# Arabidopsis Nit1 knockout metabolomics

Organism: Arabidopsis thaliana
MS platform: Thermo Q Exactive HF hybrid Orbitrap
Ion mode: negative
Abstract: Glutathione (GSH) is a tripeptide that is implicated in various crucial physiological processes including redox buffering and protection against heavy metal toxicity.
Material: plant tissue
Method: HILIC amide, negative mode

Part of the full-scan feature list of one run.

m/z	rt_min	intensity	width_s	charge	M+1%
102.948	0.02	2.3e6	3	-	-
336.859	0.02	1.5e6	2	-	-
180.899	0.02	7.1e5	6	-	-
188.933	0.02	5.4e5	3	-	-
136.909	0.02	4.6e5	5	-	-
153.899	0.02	3.0e5	3	-	-
172.867	0.03	2.7e5	8	-	-
126.880	0.03	2.6e5	6	-	-
170.870	0.04	3.9e5	10	-	-
141.867	0.05	5.1e5	12	-	-
119.946	0.09	2.5e5	4	-	-
136.909	0.11	2.9e5	9	-	-
164.835	0.12	7.4e5	18	-	-
160.841	0.13	2.4e6	29	-	-
162.838	0.15	2.2e6	25	-	-
102.948	0.23	3.2e5	6	-	-
101.023	0.28	2.5e5	5	-	-
92.927	0.29	2.7e5	12	-	-
144.923	0.30	2.8e5	16	-	-
116.927	0.34	3.5e5	10	-	-
115.920	0.35	2.7e5	2	-	-
92.927	0.36	2.8e5	3	-	-
133.013	0.37	2.5e5	5	-	-
144.922	0.38	3.1e5	4	-	-
101.023	0.38	2.8e5	24	-	-
115.920	0.39	3.5e5	3	-	-
92.927	0.41	2.7e5	3	-	-
128.034	0.42	2.0e6	3	-	-
144.922	0.44	4.0e5	3	-	-
162.838	0.54	9.5e5	20	-	-
89.023	0.55	2.4e5	24	-	-
115.920	0.56	8.0e5	2	-	-
61.987	0.57	3.8e6	3	-	-
144.922	0.58	8.4e5	11	-	-
92.927	0.58	2.7e5	11	-	-
132.867	0.60	4.2e5	4	-	-
128.034	0.64	2.0e6	6	-	-
92.927	0.64	2.9e5	4	-	-
169.833	0.64	2.5e5	34	-	-
132.867	0.65	4.2e5	4	-	-
115.920	0.69	8.9e5	9	-	-
128.034	0.70	2.1e6	2	-	-
146.965	0.70	1.1e6	53	-	-
116.927	0.70	1.1e6	34	-	-
144.922	0.70	9.3e5	5	-	-
119.946	0.70	6.2e5	4	-	-
162.939	0.70	2.9e5	49	-	-
132.867	0.72	4.3e5	2	-	-
101.933	0.72	3.2e5	14	-	-
144.922	0.73	9.1e5	5	-	-
165.020	0.73	5.1e5	2	1	12
237.017	0.73	3.1e5	2	-	-
141.020	0.74	1.9e6	2	1	8
115.920	0.74	8.9e5	3	-	-
239.032	0.74	4.2e5	2	1	11
118.004	0.75	1.3e6	2	1	5
161.010	0.75	1.2e6	2	1	7
119.946	0.75	5.9e5	13	-	-
109.998	0.76	9.2e5	2	-	-
101.933	0.76	3.1e5	5	-	-
116.024	0.77	5.0e5	3	1	8
144.019	0.78	3.6e5	4	1	8
305.943	0.78	1.2e6	2	1	6
87.002	0.78	3.9e5	2	-	-
108.985	0.78	3.9e5	2	-	-
117.020	0.78	2.9e5	2	-	-
121.003	0.78	2.6e5	2	-	-
98.948	0.79	8.7e5	2	-	-
100.945	0.79	2.9e5	2	-	-
489.278	0.80	5.8e5	2	1	32
118.015	0.80	4.8e5	2	-	-
148.952	0.80	3.0e5	2	-	-
163.947	0.82	3.6e6	2	1	3
132.019	0.82	1.7e6	2	1	7
83.990	0.82	3.3e5	2	-	-
144.922	0.83	8.8e5	6	-	-
112.998	0.83	5.3e5	2	-	-
111.985	0.83	3.3e5	2	-	-
92.927	0.83	3.1e5	7	-	-
94.003	0.83	3.9e6	3	1	5
61.987	0.83	3.6e6	2	-	-
195.920	0.84	1.2e6	2	-	-
61.987	0.85	3.9e6	3	-	-
98.955	0.85	5.6e5	2	-	-
168.020	0.85	3.3e5	2	-	-
115.920	0.87	8.2e5	9	-	-
165.040	0.87	4.3e5	4	1	5
61.987	0.88	4.2e6	2	-	-
239.060	0.88	4.6e5	3	-	-
313.079	0.88	3.0e5	2	-	-
132.867	0.89	4.1e5	9	-	-
101.933	0.89	3.3e5	9	-	-
471.385	0.90	3.3e5	2	1	39
133.013	0.90	2.5e5	16	-	-
93.008	0.91	1.2e6	2	-	-
275.950	0.91	9.1e5	2	-	-
144.922	0.91	8.3e5	2	-	-
109.998	0.91	2.8e5	2	-	-
261.934	0.92	9.2e5	2	-	-
233.155	0.92	5.2e5	2	1	20
227.892	0.92	5.1e5	2	-	-
65.013	0.92	3.4e6	3	1	4
458.103	0.92	6.6e5	2	1	24
147.030	0.93	2.7e5	2	-	-
130.040	0.94	2.5e6	1	1	7
116.024	0.94	1.2e6	2	1	7
118.040	0.94	1.2e6	2	-	-
115.920	0.94	7.8e5	3	-	-
142.040	0.94	4.6e5	2	-	-
140.024	0.94	4.6e5	2	-	-
156.056	0.94	2.7e5	2	-	-
158.978	0.94	2.7e5	2	1	9
100.932	0.95	2.9e6	35	-	-
164.046	0.95	2.4e6	2	1	8
239.060	0.95	1.3e6	2	-	-
144.056	0.95	7.1e5	2	-	-
119.946	0.95	4.3e5	8	-	-
209.949	0.95	3.4e5	3	1	16
255.822	0.95	1.1e6	54	-	-
257.819	0.95	1.1e6	52	-	-
239.129	0.95	1.0e6	2	1	15
353.910	0.95	6.3e5	2	1	9
259.816	0.95	3.6e5	54	-	-
223.028	0.95	3.5e5	2	-	-
226.996	0.95	3.0e5	54	-	-
153.868	0.95	2.7e5	33	-	-
121.040	0.96	2.5e6	2	1	7
107.024	0.96	1.5e6	2	1	6
474.080	0.96	6.8e5	2	1	22
417.062	0.97	1.5e6	2	1	18
183.102	0.97	5.8e5	2	1	12
121.028	0.97	5.5e5	4	-	-
247.094	0.97	2.6e5	2	-	-
250.054	0.98	1.2e6	2	1	14
169.040	0.98	4.3e5	2	-	-
132.056	0.98	3.3e5	3	-	-
187.051	0.99	1.2e6	2	1	10
236.039	0.99	9.1e5	2	1	12
115.920	0.99	6.9e5	4	-	-
152.028	0.99	2.9e6	2	-	-
66.008	0.99	1.8e6	2	-	-
88.969	0.99	1.3e6	1	-	-
120.056	0.99	5.5e5	2	-	-
321.211	0.99	4.1e5	2	-	-
80.946	0.99	3.4e5	2	-	-
125.017	0.99	2.5e5	2	-	-
68.013	1.00	1.9e6	2	-	-
134.035	1.00	1.1e6	3	1	7
267.124	1.00	1.0e6	2	1	19
239.092	1.00	9.1e5	2	1	11
116.024	1.00	6.7e5	3	1	7
148.051	1.00	4.2e5	3	-	-
218.082	1.00	4.1e5	2	-	-
106.040	1.00	3.6e5	1	-	-
303.081	1.00	3.3e5	2	-	-
211.097	1.00	3.2e5	2	-	-
307.195	1.00	3.1e5	2	-	-
161.044	1.00	2.6e5	3	-	-
195.102	1.01	8.7e5	2	1	12
151.112	1.01	7.9e5	2	1	11
204.066	1.01	6.4e5	2	-	-
162.041	1.01	5.3e5	2	-	-
284.042	1.01	4.6e5	2	-	-
289.066	1.01	4.3e5	2	-	-
224.024	1.01	2.7e5	2	-	-
109.040	1.02	1.8e6	2	1	6
293.180	1.02	1.6e6	2	1	16
69.016	1.02	5.5e5	2	-	-
335.954	1.02	3.6e5	3	-	-
181.050	1.02	2.8e5	2	-	-
160.040	1.03	3.3e6	2	-	-
128.034	1.03	2.3e6	19	-	-
197.807	1.03	2.1e6	14	1	2
195.810	1.03	1.7e6	14	-	-
162.838	1.03	1.2e6	11	-	-
138.019	1.03	9.3e5	2	-	-
270.027	1.03	8.4e5	2	-	-
311.169	1.03	5.9e5	2	1	15
279.164	1.03	3.9e5	2	-	-
108.019	1.03	3.5e5	2	-	-
333.022	1.03	3.3e5	2	-	-
133.013	1.03	3.2e5	10	-	-
120.019	1.03	3.1e5	2	-	-
268.943	1.03	3.0e5	2	-	-
128.958	1.03	2.6e5	10	-	-
92.927	1.03	2.5e5	2	-	-
95.024	1.04	2.4e6	2	1	4
122.035	1.04	2.3e6	2	-	-
106.040	1.04	1.4e6	2	1	6
309.174	1.04	9.2e5	2	-	-
112.936	1.04	8.0e5	2	-	-
92.024	1.04	5.6e5	2	1	3
220.814	1.04	3.8e5	1	-	-
134.894	1.04	3.7e5	4	-	-
155.873	1.04	3.4e5	2	-	-
264.830	1.04	2.3e6	1	-	-
98.024	1.04	1.1e6	2	1	4
257.093	1.04	5.9e5	2	1	17
194.013	1.04	4.6e5	3	-	-
84.985	1.04	4.0e5	1	-	-
79.956	1.04	3.7e5	1	-	-
356.984	1.04	2.6e5	2	-	-
353.013	1.05	1.4e6	2	-	-
178.880	1.06	2.9e6	4	1	3
158.924	1.06	2.5e6	2	-	-
285.841	1.06	6.9e5	2	1	2
201.876	1.06	4.2e5	3	1	18
79.956	1.06	4.0e5	2	-	-
155.906	1.06	3.6e5	2	-	-
160.920	1.06	3.3e5	2	-	-
228.864	1.06	2.5e5	3	-	-
121.028	1.07	2.5e6	3	1	7
138.940	1.07	1.2e6	1	-	-
158.900	1.07	8.4e5	2	-	-
200.881	1.07	6.3e5	3	-	-
227.865	1.07	4.9e5	3	-	-
154.914	1.07	3.8e5	2	-	-
142.952	1.07	3.7e5	3	-	-
162.982	1.07	7.2e5	2	-	-
118.991	1.07	5.7e5	2	-	-
353.201	1.08	2.9e5	3	-	-
307.922	1.09	2.4e6	3	1	4
264.830	1.09	2.2e6	1	-	-
206.854	1.09	1.2e6	4	-	-
241.823	1.09	1.0e6	2	-	-
266.827	1.09	9.9e5	1	-	-
243.820	1.09	7.1e5	2	-	-
208.851	1.09	3.9e5	4	-	-
301.835	1.09	3.4e5	2	-	-
126.904	1.09	3.1e5	3	-	-
339.266	1.10	2.9e6	3	1	20
299.035	1.10	1.2e6	2	1	13
183.848	1.10	8.2e5	3	-	-
278.829	1.10	5.8e5	3	-	-
220.814	1.10	5.7e5	2	-	-
218.817	1.10	5.6e5	2	-	-
176.874	1.10	4.5e5	3	-	-
185.845	1.10	4.5e5	3	-	-
280.826	1.10	4.3e5	3	-	-
160.904	1.10	3.1e5	2	-	-
107.024	1.11	1.3e6	3	1	6
402.261	1.11	8.4e5	2	1	21
375.242	1.11	5.6e5	2	-	-
100.932	1.12	3.1e6	10	-	-
387.052	1.12	1.3e6	2	1	18
116.927	1.12	9.5e5	4	-	-
162.838	1.12	9.0e5	4	-	-
115.920	1.12	8.1e5	5	-	-
98.024	1.12	5.4e5	5	-	-
226.996	1.12	3.8e5	4	-	-
101.933	1.12	3.7e5	11	1	6
255.054	1.12	3.5e5	2	-	-
158.978	1.12	2.7e5	2	-	-
164.011	1.12	2.6e5	1	-	-
101.023	1.12	1.3e6	3	1	3
255.822	1.12	1.2e6	3	-	-
257.819	1.12	1.1e6	3	-	-
267.160	1.12	1.0e6	2	1	16
160.841	1.12	9.8e5	4	-	-
155.873	1.12	4.1e5	4	-	-
106.040	1.12	3.7e5	1	-	-
259.816	1.12	3.6e5	3	-	-
164.835	1.12	2.9e5	4	-	-
209.949	1.12	2.6e5	3	-	-
311.169	1.13	7.6e5	3	1	16
120.056	1.13	3.5e5	2	-	-
132.867	1.13	3.4e5	4	-	-
397.227	1.13	3.1e5	1	-	-
92.024	1.13	2.9e5	2	-	-
139.039	1.13	2.7e5	2	-	-
271.228	1.13	2.6e5	2	-	-
146.996	1.15	5.2e5	2	-	-
119.946	1.15	3.5e5	4	-	-
174.015	1.15	3.2e5	1	-	-
277.145	1.16	2.3e6	2	1	17
197.807	1.16	1.4e6	7	1	3
195.810	1.16	1.2e6	7	-	-
162.902	1.16	1.0e6	2	-	-
164.899	1.16	6.8e5	2	-	-
103.002	1.16	3.1e5	1	-	-
173.008	1.16	4.0e6	2	1	6
235.997	1.16	3.7e6	2	1	8
117.018	1.16	3.2e6	2	1	4
200.020	1.16	2.1e6	2	1	8
72.992	1.16	1.8e6	2	-	-
99.008	1.16	8.7e5	2	-	-
115.003	1.16	8.1e5	2	-	-
149.968	1.16	7.5e5	2	-	-
258.044	1.16	6.9e5	2	1	10
259.003	1.16	6.0e5	2	-	-
145.013	1.16	4.4e5	2	-	-
89.023	1.16	4.2e5	4	-	-
154.998	1.16	3.2e5	2	-	-
100.003	1.16	3.1e5	2	-	-
119.946	1.17	3.7e5	1	-	-
122.024	1.18	3.8e6	2	1	6
121.028	1.18	3.4e5	2	-	-
208.969	1.19	1.6e6	2	1	13
108.019	1.19	1.1e6	2	-	-
186.040	1.19	6.1e5	2	-	-
132.867	1.19	3.9e5	2	-	-
419.067	1.19	3.8e5	2	-	-
88.969	1.19	3.6e5	3	-	-
129.055	1.19	2.8e5	2	-	-
134.864	1.19	2.7e5	6	-	-
115.920	1.20	6.9e5	8	-	-
187.860	1.20	5.5e5	3	-	-
189.857	1.20	3.2e5	3	-	-
151.039	1.20	3.2e5	1	-	-
61.987	1.21	3.5e6	3	-	-
334.094	1.21	7.0e5	2	-	-
327.933	1.22	8.4e5	2	-	-
381.943	1.22	3.6e5	2	-	-
276.799	1.23	3.7e6	2	-	-
226.830	1.23	3.6e6	2	-	-
380.714	1.23	3.2e6	2	-	-
563.554	1.23	2.0e6	2	-	-
254.916	1.23	1.5e6	2	-	-
337.740	1.23	1.4e6	2	-	-
327.907	1.23	1.1e6	2	-	-
318.737	1.23	1.1e6	3	-	-
438.650	1.23	1.1e6	2	-	-
531.630	1.23	9.1e5	2	-	-
292.773	1.23	8.9e5	2	-	-
245.804	1.23	6.8e5	2	-	-
253.810	1.23	5.6e5	3	-	-
472.846	1.23	5.2e5	2	-	-
255.833	1.23	5.0e5	2	-	-
440.645	1.23	4.9e5	2	-	-
318.932	1.23	3.5e5	3	-	-
371.872	1.23	3.4e5	2	-	-
227.830	1.23	3.3e5	2	-	-
313.839	1.23	2.7e5	2	-	-
247.801	1.23	2.5e5	2	-	-
316.739	1.23	2.6e6	3	-	-
91.002	1.23	2.1e6	3	-	-
344.713	1.23	1.6e6	3	-	-
471.618	1.23	1.2e6	3	-	-
439.694	1.23	5.8e5	2	-	-
198.004	1.23	5.1e5	2	-	-
346.711	1.23	5.0e5	2	-	-
213.963	1.23	4.7e5	2	-	-
381.680	1.23	3.5e5	3	-	-
371.733	1.23	3.4e5	2	-	-
473.615	1.23	3.3e5	2	-	-
477.037	1.23	2.9e5	2	-	-
252.778	1.24	7.5e5	2	-	-
379.683	1.24	5.1e5	3	-	-
347.758	1.24	3.8e5	2	-	-
139.003	1.24	3.6e5	1	-	-
196.976	1.24	3.0e5	2	-	-
119.906	1.24	2.5e5	1	-	-
101.023	1.25	3.6e6	4	1	6
293.070	1.25	1.0e6	2	-	-
167.038	1.25	5.9e5	1	-	-
255.822	1.25	5.1e5	2	-	-
289.744	1.25	4.4e5	3	-	-
287.747	1.25	4.2e5	3	-	-
171.066	1.25	3.0e5	2	-	-
279.797	1.25	2.9e5	2	-	-
240.997	1.25	8.9e5	2	-	-
177.040	1.25	5.8e5	2	-	-
251.096	1.25	3.5e5	2	-	-
226.978	1.26	3.0e6	1	-	-
241.995	1.26	2.0e6	2	1	10
91.002	1.26	1.8e6	7	-	-
215.019	1.26	1.8e6	2	1	8
261.025	1.26	9.0e5	2	1	9
329.013	1.26	8.8e5	2	-	-
114.989	1.26	5.9e5	2	-	-
187.024	1.26	4.5e5	3	-	-
314.013	1.26	2.7e5	2	-	-
96.008	1.26	2.7e5	2	-	-
185.035	1.27	1.5e6	2	1	11
495.076	1.27	1.4e6	2	-	-
291.091	1.27	5.8e5	2	-	-
115.039	1.27	5.4e5	1	-	-
208.921	1.27	4.7e5	2	-	-
819.528	1.27	4.1e5	2	1	48
61.987	1.28	3.6e6	4	-	-
381.083	1.28	2.1e6	2	1	20
417.060	1.28	1.6e6	2	1	18
242.176	1.28	1.4e6	2	1	12
444.079	1.28	9.0e5	2	1	20
127.039	1.28	6.0e5	3	-	-
99.007	1.28	5.8e5	1	-	-
68.013	1.28	5.2e5	6	-	-
198.040	1.28	4.1e5	2	-	-
165.022	1.28	3.5e5	2	-	-
224.803	1.28	3.5e5	7	-	-
508.995	1.28	3.4e5	2	-	-
208.985	1.29	3.3e6	2	-	-
129.018	1.29	2.3e6	2	1	7
139.039	1.29	2.1e6	2	1	8
236.005	1.29	2.0e6	2	1	8
210.983	1.29	1.0e6	2	-	-
300.922	1.29	1.0e6	2	-	-
133.991	1.29	9.7e5	2	-	-
173.008	1.29	9.5e5	2	-	-
169.013	1.29	4.7e5	3	-	-
